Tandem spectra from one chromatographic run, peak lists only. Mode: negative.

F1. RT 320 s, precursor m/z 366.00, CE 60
	366.24 | 105
	364.23 | 124
	350.17 | 47
	350.17 | 42
	349.17 | 573
	308.12 | 94
	307.12 | 999
	299.26 | 67
	298.16 | 34
	297.15 | 205
	146.06 | 45
	115.41 | 51
	105.74 | 47
	102.96 | 70
	101.46 | 37
	93.48 | 43
	92.93 | 93
	78.96 | 85
	77.26 | 37

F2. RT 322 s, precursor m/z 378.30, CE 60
	378.30 | 999
	375.25 | 45
	373.94 | 45
	190.79 | 37
	146.07 | 81
	115.42 | 84
	105.75 | 79
	104.95 | 47
	101.50 | 50
	93.48 | 62
	78.96 | 34
	77.26 | 52
	77.25 | 47
	66.05 | 36

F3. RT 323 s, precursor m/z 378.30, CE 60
	378.30 | 999
	378.24 | 75
	373.93 | 42
	311.17 | 679
	190.78 | 43
	174.96 | 658
	146.07 | 86
	146.04 | 47
	115.43 | 51
	115.41 | 84
	115.39 | 56
	105.75 | 91
	105.73 | 45
	101.46 | 56
	93.48 | 62
	93.47 | 47
	77.26 | 61
	77.25 | 45
	66.05 | 39

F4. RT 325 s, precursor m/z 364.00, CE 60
	364.22 | 121
	349.17 | 589
	307.12 | 999
	297.15 | 226
	226.97 | 36
	158.98 | 273
	146.07 | 63
	115.43 | 49
	115.41 | 61
	115.39 | 43
	105.75 | 52
	102.96 | 83
	101.47 | 33
	93.48 | 48
	93.48 | 33
	92.93 | 80
	78.96 | 47
	77.27 | 34
	77.26 | 41
	77.25 | 35

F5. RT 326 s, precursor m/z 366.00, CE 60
	366.24 | 46
	364.23 | 67
	350.17 | 44
	350.17 | 48
	349.17 | 558
	308.13 | 53
	308.12 | 85
	307.12 | 999
	297.15 | 147
	146.09 | 31
	146.07 | 46
	115.43 | 36
	115.41 | 48
	105.75 | 44
	102.96 | 59
	96.96 | 29
	93.50 | 33
	93.49 | 39
	92.93 | 64
	78.96 | 39
	77.27 | 35

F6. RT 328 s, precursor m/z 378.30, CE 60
	378.30 | 999
	378.25 | 320
	375.25 | 187
	373.93 | 152
	172.87 | 132
	146.10 | 162
	146.07 | 245
	146.06 | 151
	115.43 | 184
	115.41 | 263
	115.41 | 200
	115.39 | 160
	112.99 | 232
	105.75 | 265
	104.95 | 703
	102.96 | 146
	101.48 | 135
	101.46 | 132
	93.50 | 162
	93.48 | 182
	77.26 | 172
	66.05 | 139

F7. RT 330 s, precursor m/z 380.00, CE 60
	378.30 | 99
	378.24 | 47
	312.17 | 89
	311.17 | 494
	244.96 | 60
	242.94 | 35
	175.96 | 32
	174.96 | 999
	146.96 | 30
	146.09 | 28
	146.07 | 28
	146.06 | 43
	115.42 | 30
	115.41 | 32
	115.40 | 37
	105.74 | 27
	105.74 | 44
	93.48 | 31
	77.27 | 29
	77.26 | 27
	77.25 | 27
	66.05 | 27

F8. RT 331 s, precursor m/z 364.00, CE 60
	364.22 | 92
	349.17 | 605
	307.12 | 999
	297.15 | 137
	228.90 | 29
	226.96 | 23
	160.98 | 24
	159.98 | 22
	158.98 | 189
	146.07 | 40
	115.42 | 30
	115.40 | 38
	115.39 | 26
	105.74 | 38
	102.96 | 73
	101.46 | 22
	93.49 | 21
	93.48 | 29
	92.93 | 95
	78.96 | 23
	77.26 | 24
	66.05 | 20

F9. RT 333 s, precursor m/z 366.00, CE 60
	366.24 | 58
	364.22 | 63
	350.17 | 68
	349.17 | 587
	308.13 | 62
	308.12 | 80
	307.12 | 999
	297.15 | 124
	146.07 | 41
	115.43 | 33
	115.41 | 43
	115.39 | 26
	105.74 | 38
	102.96 | 62
	101.48 | 26
	94.93 | 29
	93.50 | 27
	93.48 | 31
	92.93 | 81
	78.96 | 41
	77.27 | 31
	77.25 | 26

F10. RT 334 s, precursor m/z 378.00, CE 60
	378.25 | 77
	311.17 | 619
	174.96 | 999
	146.96 | 42
	146.09 | 51
	146.06 | 74
	146.04 | 54
	115.43 | 64
	115.41 | 84
	115.39 | 61
	112.99 | 64
	105.75 | 72
	105.73 | 46
	104.95 | 251
	101.46 | 45
	93.50 | 54
	93.48 | 59
	93.47 | 49
	78.96 | 54
	77.27 | 45
	77.26 | 50
	77.25 | 55

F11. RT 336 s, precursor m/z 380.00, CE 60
	378.30 | 31
	378.25 | 51
	373.95 | 30
	312.17 | 119
	311.17 | 607
	244.96 | 100
	242.94 | 48
	190.79 | 27
	175.96 | 38
	174.96 | 999
	146.96 | 28
	146.10 | 29
	146.08 | 59
	115.44 | 35
	115.41 | 54
	105.75 | 52
	93.49 | 41
	93.47 | 28
	77.27 | 36
	66.05 | 30

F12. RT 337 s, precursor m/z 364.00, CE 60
	364.22 | 67
	349.17 | 614
	307.12 | 999
	297.15 | 105
	228.90 | 21
	226.97 | 27
	158.98 | 163
	146.08 | 31
	115.44 | 23
	115.42 | 32
	105.75 | 31
	102.96 | 56
	93.49 | 24
	92.93 | 78
	78.96 | 26

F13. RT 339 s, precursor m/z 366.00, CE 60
	366.24 | 39
	364.22 | 49
	350.17 | 57
	349.17 | 573
	308.13 | 55
	308.12 | 87
	307.12 | 999
	297.15 | 72
	146.07 | 25
	115.41 | 23
	105.74 | 24
	102.96 | 61
	94.93 | 21
	92.93 | 60

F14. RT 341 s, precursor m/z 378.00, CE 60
	378.24 | 50
	311.17 | 372
	242.94 | 43
	174.96 | 999
	172.87 | 38
	146.07 | 61
	146.04 | 38
	115.43 | 36
	115.41 | 67
	115.39 | 43
	112.99 | 64
	105.75 | 55
	104.95 | 224
	102.96 | 35
	101.49 | 33
	101.46 | 46
	93.50 | 32
	93.48 | 45
	93.47 | 38
	77.27 | 36
	77.26 | 45
	77.25 | 44

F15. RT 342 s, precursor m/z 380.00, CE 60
	378.24 | 29
	373.94 | 29
	312.17 | 64
	311.17 | 356
	244.96 | 92
	242.94 | 43
	190.78 | 25
	175.96 | 38
	174.96 | 999
	146.96 | 38
	146.09 | 29
	146.06 | 46
	115.43 | 32
	115.41 | 52
	115.39 | 34
	105.75 | 43
	101.50 | 25
	100.00 | 25
	93.49 | 34
	77.27 | 29
	77.26 | 31
	66.05 | 26

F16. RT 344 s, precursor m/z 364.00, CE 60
	364.22 | 32
	349.17 | 595
	307.12 | 999
	297.15 | 70
	226.97 | 20
	158.98 | 153
	146.06 | 36
	115.43 | 24
	115.40 | 38
	105.75 | 34
	102.96 | 60
	101.46 | 20
	93.49 | 23
	93.48 | 28
	92.93 | 64
	77.27 | 23
	77.26 | 27
	77.25 | 21

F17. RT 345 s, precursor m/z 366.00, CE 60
	366.24 | 34
	364.22 | 39
	350.17 | 57
	349.17 | 575
	308.13 | 51
	308.12 | 93
	307.12 | 999
	297.15 | 49
	228.90 | 21
	146.06 | 24
	115.43 | 21
	115.41 | 24
	105.74 | 24
	102.96 | 54
	94.93 | 22
	92.93 | 52
	78.96 | 22

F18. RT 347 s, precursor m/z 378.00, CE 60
	378.24 | 38
	311.17 | 213
	242.94 | 37
	174.96 | 999
	172.87 | 31
	146.96 | 32
	146.07 | 61
	115.43 | 43
	115.41 | 64
	115.39 | 37
	112.99 | 81
	105.75 | 57
	104.95 | 223
	102.96 | 43
	101.50 | 35
	101.47 | 32
	93.50 | 33
	93.49 | 46
	93.47 | 36
	77.27 | 38
	77.26 | 45
	77.25 | 32

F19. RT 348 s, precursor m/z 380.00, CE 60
	378.24 | 34
	373.94 | 26
	312.17 | 37
	311.17 | 164
	244.96 | 117
	242.94 | 47
	175.96 | 28
	174.96 | 999
	146.96 | 28
	146.10 | 28
	146.07 | 56
	115.43 | 39
	115.41 | 54
	115.39 | 29
	105.75 | 51
	101.50 | 29
	101.47 | 28
	93.50 | 31
	93.48 | 42
	77.27 | 34
	77.26 | 38
	77.25 | 27

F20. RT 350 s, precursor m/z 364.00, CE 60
	364.23 | 30
	349.17 | 601
	307.12 | 999
	297.15 | 32
	226.97 | 21
	158.98 | 125
	102.96 | 44
	92.93 | 64

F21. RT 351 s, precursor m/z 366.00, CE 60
	350.17 | 69
	349.17 | 607
	308.13 | 52
	308.12 | 87
	307.12 | 999
	297.15 | 22
	228.90 | 21
	146.07 | 24
	115.42 | 23
	102.96 | 52
	92.93 | 53

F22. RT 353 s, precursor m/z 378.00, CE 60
	373.96 | 30
	311.17 | 97
	242.94 | 51
	174.96 | 999
	172.87 | 38
	146.10 | 35
	146.07 | 55
	115.44 | 42
	115.42 | 55
	115.40 | 38
	112.99 | 71
	105.77 | 31
	105.75 | 51
	104.95 | 258
	102.96 | 45
	101.51 | 31
	101.48 | 35
	93.50 | 34
	93.49 | 41
	77.27 | 37
	77.26 | 40
	77.25 | 32

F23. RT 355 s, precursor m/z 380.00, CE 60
	378.24 | 23
	373.94 | 25
	311.17 | 66
	244.96 | 120
	242.94 | 42
	175.96 | 30
	174.96 | 999
	146.96 | 38
	146.09 | 25
	146.07 | 45
	146.04 | 25
	115.43 | 34
	115.41 | 44
	115.39 | 30
	105.75 | 42
	101.48 | 22
	93.50 | 27
	93.49 | 29
	93.47 | 23
	77.27 | 25
	77.26 | 25
	77.25 | 24

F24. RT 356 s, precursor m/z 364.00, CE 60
	349.17 | 611
	307.12 | 999
	158.98 | 83
	102.96 | 21
	92.93 | 26

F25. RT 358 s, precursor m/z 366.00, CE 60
	350.17 | 68
	349.17 | 581
	308.13 | 52
	308.12 | 76
	307.12 | 999
	102.96 | 30
	92.93 | 32

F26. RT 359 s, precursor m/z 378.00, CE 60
	373.94 | 28
	311.17 | 77
	242.94 | 43
	174.96 | 999
	172.93 | 33
	172.87 | 24
	146.96 | 39
	146.08 | 40
	146.07 | 36
	115.44 | 29
	115.42 | 38
	115.41 | 31
	115.40 | 25
	112.99 | 63
	105.75 | 33
	105.75 | 36
	104.95 | 275
	102.96 | 42
	101.47 | 25
	93.49 | 33
	77.27 | 29
	66.05 | 24

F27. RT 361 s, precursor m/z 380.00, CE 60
	373.93 | 27
	311.17 | 79
	244.96 | 130
	242.94 | 39
	175.96 | 23
	174.96 | 999
	146.96 | 32
	146.10 | 26
	146.06 | 44
	146.03 | 23
	115.43 | 30
	115.41 | 44
	115.39 | 26
	105.76 | 23
	105.75 | 40
	101.47 | 27
	93.49 | 26
	93.48 | 32
	93.47 | 24
	77.27 | 25
	77.26 | 30
	66.05 | 23

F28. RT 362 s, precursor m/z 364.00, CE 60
	349.17 | 600
	307.12 | 999
	158.98 | 114
	146.08 | 20
	102.96 | 42
	92.93 | 42

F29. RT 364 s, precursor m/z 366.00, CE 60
	350.17 | 76
	349.17 | 581
	308.13 | 54
	308.12 | 78
	307.12 | 999
	102.96 | 34
	92.93 | 40

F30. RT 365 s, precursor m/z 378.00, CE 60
	373.96 | 28
	311.17 | 128
	242.94 | 57
	174.96 | 999
	172.92 | 34
	172.87 | 32
	146.10 | 28
	146.08 | 53
	115.44 | 34
	115.42 | 29
	115.42 | 52
	115.41 | 32
	115.40 | 32
	112.99 | 85
	105.75 | 47
	105.75 | 28
	104.95 | 307
	102.96 | 52
	93.49 | 37
	77.28 | 29
	77.27 | 27
	66.05 | 27

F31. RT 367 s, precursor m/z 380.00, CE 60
	311.17 | 119
	244.96 | 143
	242.94 | 44
	175.96 | 32
	174.96 | 999
	146.96 | 32
	146.11 | 30
	146.08 | 48
	146.05 | 29
	115.44 | 38
	115.43 | 45
	115.40 | 33
	105.77 | 27
	105.75 | 46
	101.51 | 29
	101.48 | 30
	93.51 | 28
	93.49 | 32
	93.48 | 27
	77.28 | 28
	77.27 | 27
	77.26 | 27

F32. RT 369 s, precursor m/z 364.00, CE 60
	349.17 | 613
	307.12 | 999
	158.98 | 47

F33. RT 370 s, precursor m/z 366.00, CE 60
	350.17 | 60
	349.17 | 598
	308.12 | 83
	307.12 | 999
	102.96 | 23
	92.93 | 27

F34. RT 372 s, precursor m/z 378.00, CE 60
	373.93 | 29
	311.17 | 146
	242.94 | 51
	174.96 | 999
	172.92 | 35
	146.96 | 39
	146.06 | 39
	146.03 | 31
	115.43 | 35
	115.41 | 44
	115.41 | 40
	115.39 | 34
	112.99 | 78
	105.74 | 43
	104.95 | 295
	102.96 | 41
	101.46 | 32
	93.48 | 30
	77.26 | 27
	77.25 | 28
	77.25 | 28
	66.05 | 27

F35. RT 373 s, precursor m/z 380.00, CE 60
	373.94 | 24
	311.17 | 127
	244.96 | 144
	242.94 | 46
	175.96 | 30
	174.96 | 999
	146.96 | 40
	146.08 | 31
	146.06 | 33
	115.43 | 25
	115.42 | 29
	115.41 | 32
	115.40 | 24
	105.75 | 29
	105.75 | 32
	101.47 | 24
	100.00 | 24
	93.50 | 26
	93.49 | 26
	93.48 | 25
	77.25 | 23
	66.05 | 23

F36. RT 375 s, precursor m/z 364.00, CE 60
	349.17 | 616
	307.12 | 999
	158.98 | 87
	102.96 | 32
	92.93 | 37

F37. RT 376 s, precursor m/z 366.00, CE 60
	350.17 | 63
	349.17 | 578
	308.13 | 49
	308.12 | 83
	307.12 | 999
	102.96 | 50
	92.93 | 48

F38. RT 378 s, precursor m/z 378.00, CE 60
	373.95 | 34
	311.17 | 130
	242.94 | 54
	174.96 | 999
	172.94 | 36
	146.10 | 36
	146.07 | 56
	146.04 | 36
	115.44 | 46
	115.42 | 67
	115.39 | 45
	112.99 | 85
	105.75 | 59
	104.95 | 306
	102.96 | 46
	101.47 | 34
	93.50 | 40
	93.49 | 44
	93.47 | 35
	77.27 | 36
	77.26 | 42
	77.25 | 40

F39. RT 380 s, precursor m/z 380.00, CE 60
	373.95 | 25
	311.17 | 104
	244.96 | 139
	242.94 | 42
	175.96 | 28
	174.96 | 999
	146.96 | 29
	146.08 | 47
	146.05 | 26
	115.44 | 34
	115.42 | 43
	115.40 | 31
	105.76 | 25
	105.75 | 47
	105.74 | 26
	93.50 | 28
	93.49 | 30
	93.48 | 25
	77.28 | 26
	77.26 | 25
	77.25 | 25
	66.05 | 25

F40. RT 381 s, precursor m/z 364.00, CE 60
	349.17 | 623
	307.12 | 999
	158.98 | 83
	102.96 | 28
	92.93 | 41

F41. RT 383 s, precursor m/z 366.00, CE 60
	350.17 | 64
	349.17 | 588
	308.12 | 76
	307.12 | 999
	102.96 | 28
	92.93 | 41

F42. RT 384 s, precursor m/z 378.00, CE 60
	311.17 | 116
	242.94 | 31
	174.96 | 999
	172.93 | 38
	146.96 | 44
	146.07 | 50
	146.04 | 34
	115.44 | 39
	115.41 | 53
	115.39 | 37
	112.99 | 81
	105.75 | 54
	104.95 | 310
	102.96 | 54
	101.48 | 33
	93.50 | 29
	93.49 | 37
	93.47 | 36
	77.27 | 35
	77.26 | 35
	77.25 | 35
	66.05 | 30

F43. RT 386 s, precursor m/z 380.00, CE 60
	373.93 | 24
	311.17 | 103
	244.96 | 153
	242.94 | 40
	190.78 | 21
	175.96 | 36
	174.96 | 999
	146.96 | 36
	146.07 | 48
	146.04 | 27
	115.41 | 46
	105.75 | 45
	101.47 | 24
	93.48 | 32
	77.27 | 31
	66.05 | 23

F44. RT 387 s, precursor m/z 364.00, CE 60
	349.17 | 612
	307.12 | 999
	158.98 | 99
	102.96 | 34
	92.93 | 45

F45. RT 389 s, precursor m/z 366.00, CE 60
	350.17 | 61
	349.17 | 588
	308.13 | 45
	308.12 | 85
	307.12 | 999
	115.41 | 20
	102.96 | 51
	92.93 | 62

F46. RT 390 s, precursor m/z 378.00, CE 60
	373.96 | 31
	311.17 | 75
	242.94 | 45
	240.93 | 34
	174.96 | 999
	172.94 | 47
	146.08 | 54
	146.06 | 34
	115.44 | 44
	115.42 | 49
	115.40 | 32
	112.99 | 97
	105.76 | 49
	104.95 | 300
	102.96 | 65
	101.50 | 39
	101.47 | 35
	93.51 | 39
	93.49 | 38
	77.28 | 37
	77.27 | 36
	77.26 | 33

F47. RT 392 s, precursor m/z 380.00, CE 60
	373.94 | 26
	311.17 | 73
	244.96 | 166
	242.94 | 37
	175.96 | 31
	174.96 | 999
	146.96 | 27
	146.10 | 23
	146.08 | 28
	146.07 | 39
	115.44 | 23
	115.43 | 23
	115.42 | 29
	115.41 | 38
	115.40 | 27
	105.75 | 23
	105.75 | 32
	93.49 | 25
	93.48 | 24
	93.47 | 26
	77.27 | 25
	77.26 | 25

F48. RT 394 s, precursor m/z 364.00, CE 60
	349.17 | 602
	307.12 | 999
	297.15 | 23
	228.90 | 27
	226.97 | 21
	160.98 | 22
	159.98 | 22
	158.98 | 201
	146.06 | 31
	115.43 | 25
	115.41 | 32
	115.39 | 22
	105.75 | 31
	102.96 | 77
	93.49 | 25
	92.93 | 99
	77.27 | 21
	77.26 | 21

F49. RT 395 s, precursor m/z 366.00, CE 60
	350.17 | 58
	349.17 | 577
	308.13 | 42
	308.12 | 84
	307.12 | 999
	228.90 | 22
	146.07 | 28
	115.43 | 22
	115.41 | 32
	115.39 | 20
	105.75 | 28
	102.96 | 96
	94.93 | 30
	92.93 | 86
	77.26 | 23

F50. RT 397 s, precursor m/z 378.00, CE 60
	311.17 | 91
	242.94 | 47
	174.96 | 999
	172.94 | 39
	146.96 | 36
	146.07 | 59
	146.05 | 31
	115.43 | 40
	115.41 | 59
	115.40 | 37
	112.99 | 86
	105.75 | 59
	104.95 | 266
	102.96 | 49
	101.50 | 31
	101.47 | 34
	93.50 | 31
	93.48 | 45
	93.47 | 30
	77.27 | 37
	77.26 | 38
	77.25 | 34

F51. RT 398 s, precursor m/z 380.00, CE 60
	311.17 | 62
	254.99 | 27
	244.96 | 141
	242.94 | 40
	175.96 | 39
	174.96 | 999
	146.96 | 33
	146.10 | 22
	146.08 | 32
	146.06 | 28
	115.44 | 28
	115.42 | 40
	115.41 | 30
	115.40 | 22
	105.75 | 35
	105.75 | 25
	93.50 | 24
	93.49 | 30
	93.48 | 23
	77.27 | 29
	77.26 | 28
	66.05 | 24

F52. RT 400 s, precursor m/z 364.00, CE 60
	349.17 | 625
	307.12 | 999
	228.90 | 36
	226.97 | 39
	160.97 | 33
	159.98 | 30
	158.98 | 258
	146.10 | 21
	146.07 | 32
	146.07 | 22
	146.05 | 23
	115.42 | 31
	115.40 | 24
	105.75 | 29
	102.96 | 98
	92.93 | 127
	66.05 | 20

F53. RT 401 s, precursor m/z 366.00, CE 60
	350.17 | 48
	350.17 | 50
	349.17 | 608
	308.13 | 55
	308.12 | 99
	307.12 | 999
	297.15 | 24
	228.90 | 43
	160.98 | 37
	159.98 | 28
	146.10 | 28
	146.07 | 39
	115.43 | 27
	115.41 | 38
	115.39 | 26
	105.75 | 39
	102.96 | 140
	101.46 | 26
	94.93 | 54
	93.49 | 26
	92.93 | 143
	77.27 | 25

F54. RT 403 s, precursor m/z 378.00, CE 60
	311.17 | 61
	242.94 | 44
	174.96 | 999
	172.94 | 33
	146.09 | 33
	146.06 | 56
	115.43 | 40
	115.41 | 61
	115.38 | 39
	112.99 | 94
	105.76 | 32
	105.75 | 51
	104.95 | 320
	102.96 | 57
	101.50 | 31
	101.47 | 35
	93.49 | 38
	93.48 | 46
	93.46 | 34
	77.27 | 41
	77.26 | 41
	77.24 | 31

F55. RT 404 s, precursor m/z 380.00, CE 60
	373.92 | 29
	311.17 | 72
	244.96 | 161
	242.94 | 41
	175.96 | 34
	174.96 | 999
	146.96 | 38
	146.09 | 33
	146.06 | 61
	146.03 | 30
	115.43 | 46
	115.41 | 63
	115.38 | 39
	105.76 | 35
	105.74 | 57
	101.47 | 35
	93.50 | 35
	93.48 | 48
	93.46 | 33
	77.27 | 37
	77.25 | 38
	77.24 | 32

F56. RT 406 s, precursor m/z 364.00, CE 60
	364.22 | 42
	349.17 | 608
	307.12 | 999
	297.15 | 39
	228.90 | 65
	226.97 | 42
	160.98 | 41
	159.98 | 46
	158.98 | 382
	146.05 | 66
	115.42 | 48
	115.40 | 70
	115.38 | 43
	105.74 | 63
	102.96 | 164
	101.46 | 44
	93.49 | 43
	93.48 | 56
	92.93 | 214
	77.26 | 47
	77.25 | 44
	77.25 | 39

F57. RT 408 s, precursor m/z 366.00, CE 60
	350.17 | 50
	350.17 | 48
	349.17 | 552
	309.12 | 38
	308.13 | 56
	308.12 | 106
	307.12 | 999
	228.90 | 49
	160.95 | 37
	159.98 | 38
	146.06 | 60
	115.41 | 58
	115.39 | 41
	105.75 | 52
	104.95 | 40
	102.96 | 235
	101.46 | 39
	94.93 | 80
	93.48 | 42
	93.47 | 40
	92.93 | 214
	77.25 | 37

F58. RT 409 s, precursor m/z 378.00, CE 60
	373.91 | 28
	311.17 | 74
	242.94 | 51
	174.96 | 999
	172.94 | 39
	146.96 | 40
	146.06 | 46
	115.43 | 30
	115.41 | 42
	115.40 | 39
	115.38 | 30
	112.99 | 92
	105.76 | 28
	105.74 | 47
	104.95 | 314
	102.96 | 42
	101.47 | 27
	93.48 | 34
	93.47 | 32
	77.25 | 29
	77.24 | 32
	66.05 | 29

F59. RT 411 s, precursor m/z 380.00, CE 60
	311.17 | 62
	244.96 | 159
	242.94 | 41
	175.96 | 33
	174.96 | 999
	146.96 | 26
	146.07 | 29
	146.07 | 25
	146.06 | 33
	115.43 | 22
	115.43 | 26
	115.41 | 32
	115.41 | 36
	115.39 | 22
	105.75 | 23
	105.75 | 24
	105.75 | 32
	101.46 | 25
	93.48 | 24
	93.48 | 28
	77.25 | 26
	66.05 | 23

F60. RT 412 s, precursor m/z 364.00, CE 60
	349.17 | 577
	307.12 | 999
	297.15 | 45
	228.90 | 84
	226.97 | 51
	160.98 | 49
	158.98 | 396
	146.09 | 48
	146.06 | 76
	115.43 | 56
	115.41 | 89
	105.75 | 77
	105.73 | 43
	102.96 | 216
	101.47 | 44
	93.50 | 46
	93.48 | 60
	93.46 | 46
	92.93 | 207
	77.27 | 59
	77.26 | 55
	77.25 | 46

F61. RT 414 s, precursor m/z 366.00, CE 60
	364.23 | 35
	350.17 | 58
	350.17 | 34
	349.17 | 589
	309.12 | 37
	308.13 | 54
	308.12 | 76
	307.12 | 999
	230.90 | 40
	228.90 | 54
	160.98 | 55
	159.98 | 44
	146.05 | 53
	115.42 | 35
	115.41 | 52
	115.40 | 41
	105.74 | 54
	104.95 | 45
	102.96 | 200
	94.93 | 99
	93.48 | 41
	92.93 | 202

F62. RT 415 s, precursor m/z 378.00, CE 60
	373.92 | 29
	311.17 | 88
	242.94 | 45
	174.96 | 999
	172.94 | 38
	146.96 | 32
	146.08 | 32
	146.06 | 46
	115.43 | 43
	115.41 | 35
	115.40 | 45
	115.39 | 30
	115.38 | 29
	112.99 | 101
	105.74 | 46
	104.95 | 333
	102.96 | 55
	100.00 | 30
	93.50 | 31
	93.48 | 31
	77.27 | 35
	66.05 | 29

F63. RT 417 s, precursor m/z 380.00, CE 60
	311.17 | 90
	244.96 | 175
	242.94 | 43
	190.77 | 27
	175.96 | 28
	174.96 | 999
	146.96 | 31
	146.09 | 38
	146.06 | 51
	115.43 | 40
	115.41 | 55
	115.38 | 34
	105.76 | 28
	105.74 | 52
	101.49 | 27
	101.47 | 33
	93.49 | 32
	93.48 | 43
	93.46 | 29
	77.27 | 31
	77.26 | 32
	77.25 | 30

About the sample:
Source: Homo sapiens
Mass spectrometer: Thermo Scientific LTQ Orbitrap XL
This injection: clinical group: sepsis-induced indirect ARDS; method: S1P LC-MS/MS; material: serum; factor: eARDS
Dataset: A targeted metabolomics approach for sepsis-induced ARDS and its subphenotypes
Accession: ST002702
